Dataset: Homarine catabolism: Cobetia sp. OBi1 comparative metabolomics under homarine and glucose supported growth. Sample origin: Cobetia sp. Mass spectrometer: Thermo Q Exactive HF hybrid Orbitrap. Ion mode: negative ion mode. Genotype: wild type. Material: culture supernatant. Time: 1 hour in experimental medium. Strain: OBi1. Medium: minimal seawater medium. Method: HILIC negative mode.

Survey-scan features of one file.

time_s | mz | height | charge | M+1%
824 | 131.036 | 7.8e5 | - | -
824 | 120.056 | 6.7e5 | - | -
824 | 105.045 | 5.9e5 | - | -
824 | 130.040 | 5.4e5 | - | -
824 | 171.067 | 5.3e5 | - | -
829 | 61.987 | 2.5e6 | - | -
829 | 88.987 | 1.8e6 | 1 | 4
830 | 138.970 | 3.3e6 | 1 | 2
831 | 216.909 | 8.6e5 | - | -
832 | 61.987 | 2.3e6 | - | -
836 | 109.040 | 1.8e6 | - | -
836 | 132.056 | 1.3e6 | 1 | 9
836 | 65.013 | 1.0e6 | - | -
836 | 97.958 | 9.1e5 | - | -
836 | 134.035 | 5.6e5 | - | -
837 | 61.995 | 1.1e7 | - | -
837 | 118.941 | 7.6e5 | - | -
838 | 98.955 | 4.3e6 | - | -
839 | 83.024 | 2.2e6 | - | -
839 | 109.040 | 2.0e6 | - | -
839 | 91.029 | 1.3e6 | - | -
839 | 68.013 | 7.6e5 | - | -
839 | 92.024 | 7.2e5 | - | -
839 | 82.029 | 7.2e5 | - | -
839 | 81.045 | 5.1e5 | - | -
840 | 96.959 | 9.9e7 | - | -
840 | 62.996 | 8.6e6 | - | -
840 | 61.996 | 1.0e6 | - | -
840 | 98.963 | 8.6e5 | - | -
841 | 194.927 | 1.9e7 | - | -
841 | 61.987 | 2.3e6 | - | -
841 | 196.923 | 1.8e6 | - | -
841 | 174.937 | 5.7e5 | - | -
844 | 61.987 | 3.5e6 | - | -
863 | 68.013 | 9.4e5 | - | -
863 | 95.024 | 5.1e5 | - | -
864 | 80.964 | 1.2e6 | - | -
865 | 61.996 | 7.3e5 | - | -
865 | 172.957 | 6.2e5 | - | -
865 | 66.009 | 6.1e5 | - | -
866 | 109.040 | 2.0e6 | - | -
866 | 82.029 | 6.5e5 | - | -
866 | 163.062 | 6.0e5 | - | -
873 | 107.035 | 2.7e6 | 1 | 5
873 | 109.040 | 2.0e6 | - | -
873 | 145.051 | 1.4e6 | - | -
873 | 91.029 | 1.4e6 | 1 | 7
873 | 148.051 | 8.7e5 | - | -
873 | 120.056 | 8.3e5 | - | -
873 | 131.036 | 7.8e5 | - | -
873 | 157.051 | 7.0e5 | - | -
873 | 122.035 | 6.5e5 | - | -
873 | 130.040 | 6.5e5 | - | -
873 | 118.040 | 6.2e5 | - | -
873 | 133.051 | 6.0e5 | - | -
873 | 171.067 | 6.0e5 | - | -
873 | 159.067 | 5.5e5 | - | -
874 | 61.987 | 2.7e6 | - | -
875 | 109.040 | 1.3e6 | - | -
883 | 131.036 | 5.4e5 | - | -
886 | 116.928 | 5.6e5 | - | -
898 | 116.928 | 6.1e5 | - | -
909 | 90.970 | 7.0e5 | - | -
910 | 61.987 | 2.0e6 | - | -
919 | 61.987 | 2.1e6 | - | -
927 | 90.970 | 7.1e5 | - | -
930 | 61.987 | 2.2e6 | - | -
932 | 61.996 | 7.9e5 | - | -
934 | 80.964 | 1.3e6 | - | -
937 | 61.987 | 2.4e6 | - | -
938 | 91.029 | 9.6e5 | - | -
938 | 145.051 | 9.0e5 | - | -
938 | 92.024 | 6.6e5 | - | -
938 | 136.051 | 6.2e5 | - | -
938 | 121.051 | 5.6e5 | - | -
939 | 107.035 | 2.1e6 | - | -
939 | 109.040 | 1.8e6 | 1 | 8
939 | 132.056 | 1.3e6 | - | -
939 | 131.036 | 5.8e5 | - | -
939 | 163.062 | 5.7e5 | - | -
940 | 83.024 | 2.2e6 | - | -
940 | 90.970 | 7.3e5 | - | -
940 | 82.029 | 6.2e5 | - | -
946 | 116.928 | 6.0e5 | - | -
949 | 61.987 | 2.4e6 | - | -
949 | 116.928 | 7.3e5 | - | -
957 | 61.987 | 2.4e6 | - | -
958 | 109.040 | 1.9e6 | - | -
958 | 83.024 | 1.8e6 | - | -
958 | 145.051 | 1.1e6 | - | -
958 | 148.051 | 6.0e5 | - | -
961 | 90.970 | 7.6e5 | - | -
964 | 61.987 | 2.6e6 | - | -
964 | 209.009 | 9.3e5 | 1 | 11
965 | 90.970 | 7.6e5 | - | -
969 | 83.024 | 1.4e6 | - | -
971 | 61.996 | 7.7e5 | - | -
976 | 61.987 | 2.2e6 | - | -
982 | 61.987 | 2.1e6 | - | -
983 | 65.013 | 1.1e6 | - | -
983 | 92.024 | 7.1e5 | - | -
983 | 136.051 | 6.3e5 | - | -
983 | 122.035 | 6.1e5 | - | -
987 | 131.036 | 5.7e5 | - | -
990 | 61.987 | 2.3e6 | - | -
997 | 137.940 | 1.1e6 | - | -
1000 | 135.944 | 2.5e6 | - | -
1001 | 61.996 | 7.2e5 | - | -
1004 | 91.029 | 7.7e5 | - | -
1008 | 61.987 | 2.1e6 | - | -
1011 | 90.970 | 8.4e5 | - | -
1012 | 94.992 | 5.6e5 | - | -
1019 | 61.987 | 2.4e6 | - | -
1019 | 80.964 | 1.3e6 | - | -
1019 | 61.996 | 7.8e5 | - | -
1025 | 90.970 | 8.7e5 | - | -
1029 | 61.987 | 2.4e6 | - | -
1030 | 107.035 | 2.2e6 | 1 | 6
1030 | 163.062 | 5.9e5 | - | -
1030 | 122.035 | 5.2e5 | - | -
1031 | 83.024 | 1.8e6 | - | -
1031 | 109.040 | 1.7e6 | - | -
1031 | 91.029 | 1.0e6 | - | -
1031 | 145.051 | 8.6e5 | 1 | 10
1031 | 68.013 | 7.5e5 | - | -
1031 | 65.013 | 6.9e5 | - | -
1031 | 92.024 | 6.6e5 | - | -
1031 | 136.051 | 5.6e5 | - | -
1041 | 90.970 | 9.6e5 | - | -
1046 | 109.040 | 1.1e6 | - | -
1047 | 61.987 | 2.2e6 | - | -
1054 | 118.040 | 5.3e5 | - | -
1054 | 130.040 | 5.2e5 | - | -
1055 | 109.040 | 1.8e6 | - | -
1056 | 80.964 | 9.1e5 | - | -
1056 | 90.970 | 8.9e5 | - | -
1058 | 61.987 | 2.2e6 | - | -
1058 | 131.036 | 6.7e5 | - | -
1058 | 134.035 | 6.2e5 | - | -
1065 | 94.992 | 6.2e5 | - | -
1065 | 120.056 | 5.8e5 | - | -
1068 | 90.970 | 9.2e5 | - | -
1072 | 109.040 | 1.4e6 | - | -
1073 | 131.036 | 5.9e5 | - | -
1074 | 61.987 | 2.2e6 | - | -
1075 | 94.992 | 6.5e5 | - | -
1076 | 80.964 | 1.0e6 | - | -
1077 | 90.970 | 9.5e5 | - | -
1080 | 107.035 | 1.4e6 | 1 | 4
1086 | 94.992 | 7.0e5 | - | -
1093 | 61.987 | 2.1e6 | - | -
1097 | 107.035 | 2.1e6 | - | -
1097 | 83.024 | 1.7e6 | - | -
1097 | 145.051 | 9.1e5 | - | -
1097 | 68.013 | 8.6e5 | - | -
1097 | 65.013 | 8.2e5 | - | -
1097 | 92.024 | 6.9e5 | - | -
1097 | 82.029 | 5.5e5 | - | -
1097 | 122.035 | 5.4e5 | - | -
1097 | 131.036 | 5.2e5 | - | -
1097 | 66.009 | 5.2e5 | - | -
1098 | 109.040 | 1.7e6 | - | -
1098 | 132.056 | 1.1e6 | 1 | 7
1104 | 61.987 | 3.3e6 | - | -
1118 | 80.964 | 1.2e6 | - | -
1122 | 61.987 | 2.2e6 | - | -
1128 | 61.996 | 7.9e5 | - | -
1130 | 65.013 | 7.1e5 | - | -
1132 | 61.987 | 2.3e6 | - | -
1140 | 90.970 | 1.1e6 | - | -
1145 | 61.987 | 2.2e6 | - | -
1145 | 109.040 | 1.2e6 | - | -
1146 | 107.035 | 1.4e6 | - | -
1151 | 61.987 | 2.1e6 | - | -
1155 | 61.996 | 6.6e5 | - | -
1159 | 65.013 | 6.8e5 | - | -
1164 | 61.996 | 7.6e5 | - | -
1165 | 80.964 | 1.2e6 | - | -
1165 | 61.987 | 2.2e6 | - | -
1165 | 94.992 | 8.4e5 | - | -
1169 | 90.970 | 1.1e6 | - | -
1171 | 61.987 | 2.6e6 | - | -
1172 | 90.970 | 1.0e6 | - | -
1174 | 83.024 | 2.0e6 | - | -
1180 | 61.987 | 2.2e6 | - | -
1182 | 91.029 | 1.0e6 | 1 | 9
1182 | 122.035 | 6.3e5 | - | -
1182 | 134.035 | 5.5e5 | - | -
1192 | 90.970 | 1.0e6 | - | -
1197 | 132.056 | 1.2e6 | - | -
1197 | 91.029 | 9.7e5 | 1 | 6
1197 | 107.024 | 5.2e5 | - | -
1198 | 94.992 | 8.6e5 | - | -
1199 | 61.996 | 6.7e5 | - | -
1201 | 61.987 | 2.0e6 | - | -
1202 | 66.009 | 5.1e5 | - | -
1204 | 90.970 | 1.1e6 | - | -
1206 | 94.992 | 8.1e5 | - | -
1209 | 61.996 | 7.2e5 | - | -
1216 | 61.987 | 2.2e6 | - | -
1216 | 80.964 | 1.2e6 | - | -
1219 | 135.944 | 8.6e5 | - | -
1219 | 91.029 | 1.2e6 | - | -
1219 | 136.051 | 9.2e5 | - | -
1219 | 122.035 | 8.1e5 | - | -
1223 | 61.996 | 8.7e5 | - | -
1226 | 61.987 | 2.2e6 | - | -
1226 | 90.970 | 1.2e6 | - | -
1227 | 92.024 | 8.5e5 | - | -
1230 | 107.036 | 8.1e5 | - | -
1235 | 61.987 | 2.2e6 | - | -
1241 | 91.029 | 1.4e6 | - | -
1241 | 122.035 | 8.2e5 | - | -
1241 | 66.009 | 7.0e5 | - | -
1241 | 107.024 | 6.5e5 | - | -
1241 | 131.036 | 6.4e5 | - | -
1241 | 95.024 | 5.9e5 | - | -
1246 | 61.987 | 2.2e6 | - | -
1246 | 94.992 | 9.8e5 | - | -
1249 | 94.992 | 7.9e5 | - | -
1255 | 90.970 | 1.1e6 | - | -
1264 | 80.964 | 1.2e6 | - | -
1264 | 94.992 | 8.9e5 | - | -
1271 | 91.029 | 1.5e6 | - | -
1271 | 122.035 | 1.1e6 | - | -
1274 | 90.009 | 5.5e5 | - | -
1275 | 61.987 | 2.2e6 | - | -
1276 | 90.970 | 1.2e6 | - | -
1279 | 94.992 | 9.4e5 | - | -
1283 | 61.987 | 2.1e6 | - | -
1287 | 90.970 | 1.2e6 | - | -
1287 | 65.013 | 1.2e6 | - | -
1293 | 61.987 | 1.9e6 | - | -
1296 | 61.987 | 2.1e6 | - | -
1298 | 92.024 | 1.2e6 | - | -
1298 | 82.029 | 1.1e6 | - | -
1298 | 120.056 | 7.9e5 | - | -
1298 | 82.040 | 7.0e5 | - | -
1298 | 97.040 | 5.9e5 | - | -
1298 | 121.040 | 5.9e5 | - | -
1301 | 66.009 | 7.6e5 | - | -
1302 | 107.035 | 3.4e6 | - | -
1302 | 132.056 | 2.0e6 | - | -
1302 | 91.029 | 1.8e6 | - | -
1302 | 121.051 | 7.0e5 | - | -
1303 | 90.970 | 1.2e6 | - | -
1303 | 131.036 | 9.4e5 | - | -
1303 | 105.045 | 8.7e5 | - | -
1303 | 130.040 | 7.8e5 | - | -
1303 | 118.040 | 7.0e5 | - | -
1304 | 80.964 | 1.1e6 | - | -
1311 | 80.964 | 1.1e6 | - | -
1312 | 83.024 | 3.6e6 | 1 | 3
1312 | 148.051 | 1.3e6 | - | -
1312 | 81.045 | 6.7e5 | - | -
1312 | 124.051 | 6.5e5 | - | -
1312 | 133.051 | 5.8e5 | - | -
1312 | 171.067 | 5.8e5 | - | -
1312 | 111.055 | 5.1e5 | - | -
1313 | 106.040 | 1.0e7 | - | -
1313 | 109.040 | 3.9e6 | - | -
1313 | 61.987 | 2.0e6 | - | -
1313 | 145.051 | 1.6e6 | - | -
1313 | 122.035 | 1.4e6 | - | -
1313 | 136.051 | 1.3e6 | - | -
1313 | 134.035 | 1.1e6 | - | -
1313 | 95.024 | 8.4e5 | - | -
1313 | 107.024 | 7.8e5 | - | -
1313 | 123.056 | 7.2e5 | - | -
1313 | 110.035 | 6.9e5 | - | -
1314 | 90.970 | 1.0e6 | - | -
1315 | 80.964 | 1.3e6 | - | -
1318 | 91.029 | 1.4e6 | - | -
